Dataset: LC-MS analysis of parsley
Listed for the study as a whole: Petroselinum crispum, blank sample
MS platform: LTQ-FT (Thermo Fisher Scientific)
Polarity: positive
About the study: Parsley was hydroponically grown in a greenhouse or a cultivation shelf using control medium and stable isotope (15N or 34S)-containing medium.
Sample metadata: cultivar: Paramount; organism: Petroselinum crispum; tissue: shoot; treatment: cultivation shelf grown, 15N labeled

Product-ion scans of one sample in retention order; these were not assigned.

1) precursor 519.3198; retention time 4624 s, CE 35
185.020[0.32]
355.386[0.04]
421.413[0.04]
501.373[1.00]

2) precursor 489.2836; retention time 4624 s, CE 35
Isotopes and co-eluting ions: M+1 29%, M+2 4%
147.063[0.27]
215.175[0.21]
216.246[0.06]
221.136[0.19]
233.153[0.19]
234.258[0.06]
251.193[0.24]
252.275[0.08]
289.286[0.17]
307.275[0.12]
325.284[1.00]
326.376[0.37]
471.405[0.87]
472.383[0.49]

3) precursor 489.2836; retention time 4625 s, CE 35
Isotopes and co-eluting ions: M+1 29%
146.957[0.21]
151.156[0.02]
165.073[0.02]
215.231[0.19]
221.037[0.14]
233.156[0.16]
235.214[0.02]
251.228[0.15]
269.101[0.02]
289.264[0.15]
307.312[0.08]
325.285[1.00]
453.412[0.07]
471.338[0.68]

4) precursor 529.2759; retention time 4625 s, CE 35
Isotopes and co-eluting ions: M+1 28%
365.245[1.00]
455.355[0.02]

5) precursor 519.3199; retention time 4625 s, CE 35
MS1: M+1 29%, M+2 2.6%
185.102[0.33]
421.484[0.04]
501.395[1.00]

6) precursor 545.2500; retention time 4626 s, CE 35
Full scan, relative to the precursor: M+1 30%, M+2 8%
307.384[0.17]
359.118[0.13]
365.281[0.18]
381.303[0.28]
411.356[0.11]
427.458[0.11]
441.155[0.11]
457.446[0.20]
471.358[0.45]
481.297[0.12]
485.844[0.13]
526.616[0.46]
527.467[1.00]
536.947[0.13]

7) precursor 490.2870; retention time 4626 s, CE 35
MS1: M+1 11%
146.933[0.26]
215.152[0.20]
216.232[0.08]
221.082[0.21]
233.169[0.16]
251.154[0.25]
252.190[0.09]
289.229[0.16]
290.244[0.07]
307.197[0.11]
325.283[1.00]
326.292[0.34]
471.356[0.77]
472.327[0.46]

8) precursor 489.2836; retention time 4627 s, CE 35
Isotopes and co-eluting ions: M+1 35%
146.964[0.24]
165.089[0.03]
173.161[0.02]
215.180[0.21]
221.003[0.20]
233.198[0.16]
235.247[0.03]
251.261[0.26]
269.153[0.04]
289.281[0.17]
307.328[0.10]
325.281[1.00]
453.408[0.04]
471.394[0.81]

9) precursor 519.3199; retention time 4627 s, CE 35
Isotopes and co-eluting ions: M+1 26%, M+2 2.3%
185.022[0.31]
421.481[0.02]
501.384[1.00]

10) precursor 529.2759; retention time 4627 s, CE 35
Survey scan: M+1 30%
365.315[1.00]
455.296[0.02]

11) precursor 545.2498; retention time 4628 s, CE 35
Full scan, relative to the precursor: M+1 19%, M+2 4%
288.796[0.14]
307.331[0.18]
355.409[0.27]
365.296[0.19]
381.301[0.18]
411.204[0.21]
433.377[0.14]
471.192[1.00]
481.064[0.18]
513.183[0.44]
520.578[0.22]
526.600[0.83]
527.502[0.95]
528.672[0.13]

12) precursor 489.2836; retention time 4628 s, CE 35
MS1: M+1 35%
146.954[0.28]
215.204[0.22]
221.096[0.24]
222.099[0.06]
233.054[0.17]
251.184[0.25]
252.194[0.09]
269.188[0.06]
289.309[0.15]
307.320[0.08]
325.315[1.00]
326.373[0.48]
471.327[0.73]
472.392[0.60]

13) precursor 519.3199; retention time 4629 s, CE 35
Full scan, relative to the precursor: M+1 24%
185.123[0.28]
501.422[1.00]

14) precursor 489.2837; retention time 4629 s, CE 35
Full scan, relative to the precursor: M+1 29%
147.031[0.25]
165.046[0.03]
187.144[0.02]
215.199[0.20]
221.117[0.17]
233.173[0.17]
235.187[0.02]
251.240[0.21]
269.166[0.05]
289.328[0.19]
307.309[0.07]
325.321[1.00]
453.378[0.03]
471.403[0.75]

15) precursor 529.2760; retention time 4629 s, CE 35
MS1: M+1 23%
365.286[1.00]
455.390[0.02]

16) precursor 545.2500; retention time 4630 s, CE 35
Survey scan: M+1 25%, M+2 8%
307.331[0.21]
335.183[0.18]
365.445[0.26]
381.350[0.25]
387.292[0.16]
431.440[0.14]
460.659[0.13]
471.196[0.35]
481.402[0.17]
486.934[0.12]
497.683[0.16]
517.276[0.19]
526.277[0.89]
527.306[1.00]

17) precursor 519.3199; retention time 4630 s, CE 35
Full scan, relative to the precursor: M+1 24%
185.059[0.46]
186.155[0.03]
501.456[1.00]
502.456[0.69]

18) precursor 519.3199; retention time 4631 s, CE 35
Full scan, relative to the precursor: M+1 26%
185.043[0.34]
500.789[0.06]
501.419[1.00]

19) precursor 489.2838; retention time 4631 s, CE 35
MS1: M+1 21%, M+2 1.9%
146.957[0.24]
165.119[0.03]
173.024[0.02]
215.202[0.21]
221.110[0.19]
233.200[0.16]
235.176[0.02]
251.279[0.25]
269.126[0.03]
289.318[0.16]
307.291[0.09]
325.286[1.00]
453.268[0.03]
471.432[0.66]

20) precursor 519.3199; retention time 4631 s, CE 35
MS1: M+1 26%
185.032[0.45]
186.118[0.03]
501.397[1.00]
502.430[0.61]

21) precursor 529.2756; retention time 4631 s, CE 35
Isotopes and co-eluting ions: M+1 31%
365.298[1.00]
455.297[0.02]

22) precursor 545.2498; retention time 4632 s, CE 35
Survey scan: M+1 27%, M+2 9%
317.223[0.16]
357.211[0.26]
373.419[0.15]
375.379[0.14]
381.282[0.15]
406.746[0.21]
411.382[0.37]
418.698[0.17]
453.271[0.15]
455.242[0.22]
471.368[0.36]
509.415[0.40]
526.379[0.46]
527.381[1.00]

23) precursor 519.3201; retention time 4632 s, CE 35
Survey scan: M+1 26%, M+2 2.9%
185.100[0.31]
501.415[1.00]

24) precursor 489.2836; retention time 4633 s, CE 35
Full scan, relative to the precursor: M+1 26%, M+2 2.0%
146.946[0.21]
159.101[0.02]
165.122[0.03]
215.140[0.19]
221.149[0.17]
233.139[0.14]
251.150[0.23]
269.154[0.04]
289.308[0.12]
307.338[0.08]
325.243[1.00]
453.390[0.03]
471.343[0.57]

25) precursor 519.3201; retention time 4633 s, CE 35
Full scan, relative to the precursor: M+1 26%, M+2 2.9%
185.120[0.43]
186.108[0.03]
501.399[1.00]
502.478[0.53]

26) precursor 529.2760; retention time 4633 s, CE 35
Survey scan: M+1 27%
365.306[1.00]
455.376[0.02]

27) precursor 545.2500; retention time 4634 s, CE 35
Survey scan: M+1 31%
249.301[0.27]
307.322[0.19]
347.385[0.21]
357.004[0.18]
381.469[0.21]
419.479[0.24]
437.239[0.21]
470.715[0.32]
471.373[0.38]
501.572[0.18]
511.001[0.25]
512.201[0.19]
526.749[0.94]
527.594[1.00]

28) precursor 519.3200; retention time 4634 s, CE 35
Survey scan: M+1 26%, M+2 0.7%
185.058[0.28]
501.464[1.00]

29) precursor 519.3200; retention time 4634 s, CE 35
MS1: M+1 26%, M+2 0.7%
185.001[0.45]
186.138[0.03]
501.399[1.00]
502.414[0.60]

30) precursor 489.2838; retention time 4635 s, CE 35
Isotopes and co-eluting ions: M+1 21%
147.055[0.17]
164.997[0.03]
215.183[0.18]
221.113[0.14]
233.149[0.16]
251.301[0.20]
269.066[0.05]
289.334[0.11]
307.209[0.08]
325.369[1.00]
453.443[0.02]
471.395[0.53]

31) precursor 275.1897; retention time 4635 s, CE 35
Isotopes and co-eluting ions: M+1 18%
145.071[1.00]
162.999[0.66]
257.215[0.31]

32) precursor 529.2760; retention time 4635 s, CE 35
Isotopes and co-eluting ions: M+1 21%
365.287[1.00]
366.449[0.02]
455.268[0.02]

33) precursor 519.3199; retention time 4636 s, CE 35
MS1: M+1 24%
185.003[0.32]
501.358[1.00]

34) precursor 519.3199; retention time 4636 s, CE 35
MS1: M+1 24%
185.001[0.50]
186.153[0.06]
501.419[1.00]
502.422[0.75]

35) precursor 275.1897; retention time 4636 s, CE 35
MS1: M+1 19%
144.990[1.00]
162.987[0.61]
257.240[0.33]

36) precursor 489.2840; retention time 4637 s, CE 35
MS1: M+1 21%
147.053[0.19]
164.980[0.02]
215.253[0.14]
221.073[0.14]
233.198[0.11]
251.298[0.26]
269.100[0.04]
289.274[0.10]
307.252[0.06]
325.290[1.00]
453.306[0.02]
471.381[0.42]

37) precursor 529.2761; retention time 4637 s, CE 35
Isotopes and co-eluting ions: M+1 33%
365.289[1.00]

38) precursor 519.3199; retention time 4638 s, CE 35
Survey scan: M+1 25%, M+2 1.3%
185.069[0.32]
501.414[1.00]

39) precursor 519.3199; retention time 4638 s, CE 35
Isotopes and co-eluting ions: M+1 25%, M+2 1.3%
185.001[0.48]
186.058[0.05]
501.409[1.00]
502.414[0.73]

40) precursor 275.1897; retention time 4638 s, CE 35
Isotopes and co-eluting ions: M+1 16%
144.998[1.00]
162.986[0.66]
257.147[0.34]

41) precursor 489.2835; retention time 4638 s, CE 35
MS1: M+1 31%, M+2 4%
147.048[0.13]
165.096[0.02]
215.222[0.16]
221.082[0.10]
233.244[0.14]
251.254[0.24]
269.099[0.05]
289.242[0.09]
307.360[0.05]
325.264[1.00]
432.186[0.02]
453.185[0.02]
471.350[0.46]

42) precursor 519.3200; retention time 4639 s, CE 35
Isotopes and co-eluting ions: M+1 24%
185.046[0.30]
501.440[1.00]

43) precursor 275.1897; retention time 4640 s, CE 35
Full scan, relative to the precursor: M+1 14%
144.995[1.00]
162.995[0.65]
257.208[0.35]

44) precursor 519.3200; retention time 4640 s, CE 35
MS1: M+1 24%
185.029[0.42]
186.053[0.03]
501.424[1.00]
502.496[0.52]

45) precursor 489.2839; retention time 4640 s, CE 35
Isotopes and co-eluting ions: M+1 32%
146.960[0.13]
165.024[0.03]
215.131[0.11]
221.148[0.09]
233.190[0.10]
251.229[0.25]
269.244[0.06]
289.211[0.08]
307.292[0.04]
325.284[1.00]
453.363[0.03]
471.339[0.40]

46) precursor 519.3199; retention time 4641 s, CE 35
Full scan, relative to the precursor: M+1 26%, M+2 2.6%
185.013[0.32]
501.371[1.00]

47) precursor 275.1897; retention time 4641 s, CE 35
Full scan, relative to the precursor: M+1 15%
145.023[1.00]
162.966[0.68]
257.155[0.33]

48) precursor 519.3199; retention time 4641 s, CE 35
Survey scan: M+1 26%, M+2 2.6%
185.019[0.45]
186.020[0.03]
501.367[1.00]
502.436[0.50]

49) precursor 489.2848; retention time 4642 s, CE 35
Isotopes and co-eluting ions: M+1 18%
147.003[0.14]
164.986[0.03]
215.234[0.17]
221.074[0.10]
233.213[0.09]
251.240[0.30]
269.138[0.07]
289.223[0.05]
307.225[0.04]
325.305[1.00]
470.875[0.09]
471.501[0.37]

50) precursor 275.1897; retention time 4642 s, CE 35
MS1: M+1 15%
145.001[1.00]
146.014[0.97]
163.000[0.68]
164.003[0.58]
257.168[0.14]
258.200[0.56]

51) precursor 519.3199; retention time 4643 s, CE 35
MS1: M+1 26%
185.103[0.34]
501.369[1.00]

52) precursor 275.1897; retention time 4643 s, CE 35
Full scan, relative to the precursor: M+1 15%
145.009[1.00]
162.967[0.61]
257.162[0.32]

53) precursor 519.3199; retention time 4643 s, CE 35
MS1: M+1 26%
185.011[0.51]
186.061[0.05]
501.424[1.00]
502.415[0.80]

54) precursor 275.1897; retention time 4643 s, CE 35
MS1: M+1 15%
145.045[1.00]
146.079[0.75]
163.062[0.70]
164.084[0.47]
257.221[0.26]
258.243[0.47]

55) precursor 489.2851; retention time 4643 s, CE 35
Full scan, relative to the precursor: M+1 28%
147.041[0.14]
165.082[0.03]
215.142[0.16]
221.022[0.09]
251.265[0.25]
269.094[0.06]
289.289[0.07]
307.302[0.05]
325.277[1.00]
453.219[0.03]
471.288[0.44]
472.226[0.02]

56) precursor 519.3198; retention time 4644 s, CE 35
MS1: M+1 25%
185.074[0.28]
501.410[1.00]

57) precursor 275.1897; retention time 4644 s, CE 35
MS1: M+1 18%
145.011[1.00]
163.058[0.68]
257.220[0.35]

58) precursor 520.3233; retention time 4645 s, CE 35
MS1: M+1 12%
185.030[0.48]
186.101[0.04]
501.417[1.00]
502.397[0.71]

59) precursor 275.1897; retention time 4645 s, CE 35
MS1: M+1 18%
145.060[1.00]
146.117[0.78]
163.009[0.64]
164.075[0.53]
257.167[0.16]
258.182[0.49]

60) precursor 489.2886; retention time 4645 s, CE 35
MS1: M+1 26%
147.039[0.14]
165.051[0.03]
215.188[0.12]
221.050[0.07]
233.272[0.10]
251.224[0.22]
269.180[0.04]
289.358[0.06]
307.101[0.03]
325.331[1.00]
471.330[0.36]
480.016[0.02]

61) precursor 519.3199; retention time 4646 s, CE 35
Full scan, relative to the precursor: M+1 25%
185.038[0.28]
501.470[1.00]

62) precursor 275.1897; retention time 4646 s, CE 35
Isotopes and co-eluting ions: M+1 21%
145.084[1.00]
162.957[0.66]
257.158[0.35]

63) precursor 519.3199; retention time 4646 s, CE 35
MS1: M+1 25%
185.002[0.49]
186.121[0.06]
501.410[1.00]
502.426[0.83]

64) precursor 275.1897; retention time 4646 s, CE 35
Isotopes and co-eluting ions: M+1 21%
145.016[0.91]
146.039[1.00]
163.017[0.66]
163.958[0.69]
257.173[0.12]
258.208[0.63]

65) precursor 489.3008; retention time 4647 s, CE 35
147.062[0.13]
165.175[0.03]
215.173[0.14]
221.061[0.07]
233.167[0.14]
251.148[0.27]
269.226[0.06]
289.153[0.05]
307.339[0.04]
325.348[1.00]
443.188[0.03]
453.384[0.02]
471.342[0.39]

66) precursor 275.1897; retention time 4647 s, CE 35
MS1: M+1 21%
145.022[1.00]
162.996[0.69]
257.163[0.33]

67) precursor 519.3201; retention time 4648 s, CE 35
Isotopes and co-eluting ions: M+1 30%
185.111[0.28]
501.358[1.00]

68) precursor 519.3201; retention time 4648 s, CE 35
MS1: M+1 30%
184.997[0.47]
186.026[0.06]
501.409[1.00]
502.398[0.92]

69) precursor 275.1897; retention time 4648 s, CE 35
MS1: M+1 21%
145.020[0.79]
146.044[1.00]
163.042[0.57]
163.989[0.62]
258.184[0.57]

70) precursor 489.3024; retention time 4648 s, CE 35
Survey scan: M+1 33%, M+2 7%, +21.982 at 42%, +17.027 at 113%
147.026[0.10]
215.212[0.11]
221.130[0.05]
233.149[0.08]
251.246[0.25]
269.232[0.06]
289.208[0.07]
307.351[0.03]
325.362[1.00]
453.286[0.03]
471.351[0.31]

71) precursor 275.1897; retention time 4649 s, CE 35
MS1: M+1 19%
145.022[1.00]
162.995[0.71]
257.156[0.35]

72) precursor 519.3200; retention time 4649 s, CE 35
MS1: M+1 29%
185.025[0.26]
501.402[1.00]

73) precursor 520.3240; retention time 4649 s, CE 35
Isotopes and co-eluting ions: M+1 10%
185.034[0.44]
186.034[0.05]
501.395[1.00]
502.426[0.72]

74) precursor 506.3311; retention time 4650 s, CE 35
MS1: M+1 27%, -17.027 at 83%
217.166[0.07]
235.138[0.10]
309.268[0.04]
327.247[0.25]
359.273[0.05]
397.185[0.04]
414.703[0.04]
459.843[0.10]
462.773[0.04]
471.292[1.00]
478.528[0.04]
487.462[0.20]
488.391[0.26]
489.046[0.18]

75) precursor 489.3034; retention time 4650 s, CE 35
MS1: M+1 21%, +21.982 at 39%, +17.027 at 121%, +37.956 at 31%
147.016[0.09]
215.223[0.09]
221.169[0.07]
233.263[0.10]
251.222[0.22]
269.262[0.05]
289.307[0.11]
307.323[0.08]
325.375[1.00]
470.714[0.05]
471.408[0.32]

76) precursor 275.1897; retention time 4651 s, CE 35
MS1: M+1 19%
145.006[1.00]
162.987[0.66]
257.142[0.33]

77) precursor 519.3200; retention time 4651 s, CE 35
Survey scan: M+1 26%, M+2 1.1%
184.973[0.35]
421.437[0.02]
500.912[0.09]
501.549[1.00]

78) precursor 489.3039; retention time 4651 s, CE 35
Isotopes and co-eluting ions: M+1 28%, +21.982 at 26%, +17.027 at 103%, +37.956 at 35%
146.948[0.11]
151.034[0.02]
187.179[0.02]
215.251[0.13]
220.959[0.06]
233.211[0.12]
251.242[0.24]
269.197[0.07]
289.309[0.08]
307.293[0.04]
325.227[1.00]
471.351[0.41]
480.520[0.03]

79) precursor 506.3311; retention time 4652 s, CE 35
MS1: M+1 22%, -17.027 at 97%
235.248[0.16]
304.119[0.05]
304.953[0.05]
309.203[0.13]
327.191[0.42]
432.012[0.06]
446.491[0.07]
460.128[0.06]
470.730[0.13]
471.340[1.00]
487.546[0.15]
488.445[0.88]
489.237[0.14]
496.699[0.04]

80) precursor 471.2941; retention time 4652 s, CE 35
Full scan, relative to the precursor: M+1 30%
215.210[0.07]
217.160[0.21]
235.179[0.16]
301.313[0.06]
307.255[0.07]
309.361[1.00]
325.258[0.13]
343.332[0.14]
351.340[0.06]
379.365[0.07]
417.360[0.30]
429.915[0.05]
435.316[0.29]
453.404[0.40]

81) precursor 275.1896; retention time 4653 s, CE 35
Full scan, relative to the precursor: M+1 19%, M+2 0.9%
145.011[1.00]
162.964[0.65]
257.229[0.33]

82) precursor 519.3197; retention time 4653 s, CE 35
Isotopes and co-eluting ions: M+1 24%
184.992[0.30]
421.500[0.03]
501.428[1.00]

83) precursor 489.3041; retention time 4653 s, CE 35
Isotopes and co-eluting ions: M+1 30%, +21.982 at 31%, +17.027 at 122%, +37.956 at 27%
147.054[0.13]
215.130[0.13]
221.189[0.06]
233.182[0.09]
251.143[0.23]
269.144[0.04]
289.318[0.11]
307.245[0.07]
325.284[1.00]
359.354[0.05]
433.160[0.02]
443.245[0.03]
453.182[0.04]
471.311[0.43]

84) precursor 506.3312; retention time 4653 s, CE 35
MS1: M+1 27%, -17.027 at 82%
277.196[0.07]
309.165[0.09]
327.074[0.45]
336.293[0.05]
381.274[0.05]
385.917[0.08]
425.916[0.04]
436.415[0.05]
455.435[0.09]
461.429[0.05]
471.248[1.00]
488.044[0.20]
488.710[0.68]
489.403[0.06]

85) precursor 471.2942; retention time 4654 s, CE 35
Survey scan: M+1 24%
201.081[0.06]
215.147[0.06]
217.174[0.23]
233.247[0.07]
235.137[0.14]
307.312[0.06]
309.263[1.00]
325.326[0.15]
343.362[0.13]
361.237[0.06]
379.379[0.06]
417.351[0.33]
435.432[0.26]
453.371[0.43]

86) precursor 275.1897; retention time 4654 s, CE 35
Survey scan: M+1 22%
144.998[1.00]
162.992[0.67]
257.213[0.34]

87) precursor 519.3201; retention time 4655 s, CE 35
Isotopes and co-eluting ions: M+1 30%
185.023[0.27]
421.396[0.04]
501.380[1.00]

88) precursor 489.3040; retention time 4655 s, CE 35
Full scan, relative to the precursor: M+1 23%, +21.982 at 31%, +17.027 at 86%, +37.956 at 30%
147.048[0.10]
215.206[0.09]
221.111[0.09]
233.242[0.13]
251.264[0.15]
289.188[0.12]
307.359[0.06]
317.215[0.02]
325.355[1.00]
383.740[0.02]
453.367[0.03]
471.295[0.43]

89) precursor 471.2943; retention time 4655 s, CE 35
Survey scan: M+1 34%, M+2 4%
215.192[0.05]
217.144[0.22]
235.187[0.15]
277.292[0.06]
307.323[0.06]
309.338[1.00]
325.265[0.11]
343.403[0.15]
351.232[0.05]
379.320[0.08]
399.389[0.05]
417.341[0.33]
435.343[0.21]
453.350[0.44]

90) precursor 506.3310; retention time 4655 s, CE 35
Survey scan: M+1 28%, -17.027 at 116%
190.999[0.07]
235.132[0.15]
309.269[0.09]
324.205[0.05]
327.202[0.38]
338.898[0.07]
349.694[0.09]
446.122[0.06]
470.756[0.28]
471.423[1.00]
477.718[0.06]
487.446[0.13]
488.134[0.15]
488.778[0.50]

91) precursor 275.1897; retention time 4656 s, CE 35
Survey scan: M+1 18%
144.989[1.00]
163.075[0.69]
257.157[0.34]
